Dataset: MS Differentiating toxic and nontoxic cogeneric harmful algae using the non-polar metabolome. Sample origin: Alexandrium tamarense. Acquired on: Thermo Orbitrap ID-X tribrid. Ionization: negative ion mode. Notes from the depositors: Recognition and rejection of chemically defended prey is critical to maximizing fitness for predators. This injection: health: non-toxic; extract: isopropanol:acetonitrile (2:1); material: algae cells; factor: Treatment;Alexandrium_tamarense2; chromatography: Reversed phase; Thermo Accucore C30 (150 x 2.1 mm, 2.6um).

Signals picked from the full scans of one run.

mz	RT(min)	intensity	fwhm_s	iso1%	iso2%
1033.538	2.25	2.8e5	5	53	-
685.398	2.25	2.7e5	3	77	-
818.543	2.25	2.5e5	3	-	-
974.585	2.25	2.4e5	3	38	-
915.515	2.25	2.4e5	4	-	-
912.549	2.25	2.2e5	4	-	-
782.470	2.25	2.1e5	3	-	-
724.464	2.25	2.1e5	3	-	-
967.545	2.25	2.0e5	9	-	-
791.397	2.25	1.8e5	12	-	-
567.353	2.25	1.1e5	4	-	-
720.490	2.26	5.7e5	4	56	-
511.329	2.26	2.0e5	6	-	-
173.436	2.26	1.8e5	10	-	-
699.412	2.26	1.3e5	12	-	-
625.432	2.26	1.1e5	4	-	-
723.417	2.27	5.3e5	3	37	-
420.289	2.27	3.5e5	4	-	-
378.276	2.27	2.3e5	4	-	-
713.388	2.27	2.0e5	4	-	-
755.382	2.27	1.8e5	5	85	-
641.406	2.27	1.7e5	4	-	-
667.385	2.27	1.7e5	3	-	-
897.570	2.27	1.5e5	4	-	-
651.484	2.27	1.2e5	9	-	-
544.296	2.28	6.1e5	3	37	-
629.322	2.28	6.1e5	4	31	26
395.317	2.28	4.9e5	9	-	-
384.312	2.28	4.0e5	3	-	-
1335.827	2.28	3.7e5	3	65	-
343.285	2.28	2.8e5	6	37	-
939.536	2.28	2.8e5	4	60	-
299.259	2.28	2.8e5	4	-	-
498.306	2.28	2.5e5	3	-	-
835.441	2.28	2.1e5	4	-	-
422.286	2.28	1.6e5	3	-	-
898.573	2.28	1.5e5	3	-	-
447.308	2.28	1.4e5	4	-	-
325.275	2.28	1.1e5	3	-	-
471.333	2.29	2.8e5	3	-	-
887.483	2.29	2.4e5	8	60	-
839.564	2.29	2.3e5	6	56	-
913.457	2.29	1.4e5	3	-	-
622.417	2.29	1.2e5	4	-	-
816.527	2.29	1.2e5	4	-	-
1665.959	2.29	1.1e5	22	-	-
409.263	2.29	1.0e5	3	-	-
989.549	2.30	4.6e5	4	57	-
525.417	2.30	4.1e5	15	-	-
729.491	2.30	3.8e5	3	-	-
761.461	2.30	2.9e5	4	-	-
855.559	2.30	2.8e5	10	51	-
897.533	2.30	2.3e5	4	53	-
596.380	2.30	2.2e5	3	-	-
531.319	2.30	2.2e5	4	-	-
672.388	2.30	1.9e5	3	-	-
824.499	2.30	1.8e5	4	-	-
799.464	2.30	1.7e5	4	-	-
865.543	2.30	1.5e5	3	-	-
597.364	2.30	1.4e5	7	-	-
537.345	2.30	1.3e5	3	-	-
897.444	2.30	1.3e5	7	88	-
1011.554	2.30	1.1e5	6	-	-
421.292	2.30	1.1e5	3	-	-
455.375	2.31	2.9e5	10	-	-
751.443	2.31	2.5e5	7	45	-
379.234	2.31	2.3e5	3	-	-
524.360	2.31	2.3e5	6	-	-
653.427	2.31	2.3e5	15	-	-
1025.489	2.31	2.3e5	5	47	29
593.346	2.31	2.3e5	4	-	-
741.354	2.31	2.2e5	3	-	-
655.476	2.31	1.5e5	8	68	-
630.383	2.31	1.5e5	4	-	-
502.376	2.31	1.3e5	3	-	-
770.457	2.31	1.3e5	9	-	-
655.338	2.32	5.7e5	3	33	37
447.297	2.32	5.2e5	4	24	-
643.421	2.32	3.5e5	3	48	-
519.370	2.32	2.1e5	3	-	-
733.392	2.32	2.0e5	3	77	-
771.469	2.32	1.7e5	6	-	-
446.133	2.32	1.5e5	2	-	-
819.469	2.32	1.2e5	9	-	-
231.932	2.33	3.5e5	10	-	-
425.306	2.33	3.4e5	3	-	-
962.932	2.33	3.3e5	5	-	-
656.333	2.33	2.8e5	3	-	-
767.462	2.33	2.3e5	2	54	-
717.425	2.33	2.3e5	8	-	-
591.357	2.33	2.3e5	6	-	-
449.364	2.33	1.7e5	5	-	-
449.312	2.33	1.2e5	4	-	-
623.380	2.33	1.2e5	7	-	-
1380.882	2.33	1.1e5	2	-	-
877.499	2.33	4.2e5	4	64	-
931.471	2.33	2.6e5	3	-	-
961.532	2.33	2.2e5	4	-	-
882.538	2.33	1.6e5	3	-	-
168.836	2.34	4.4e5	4	-	-
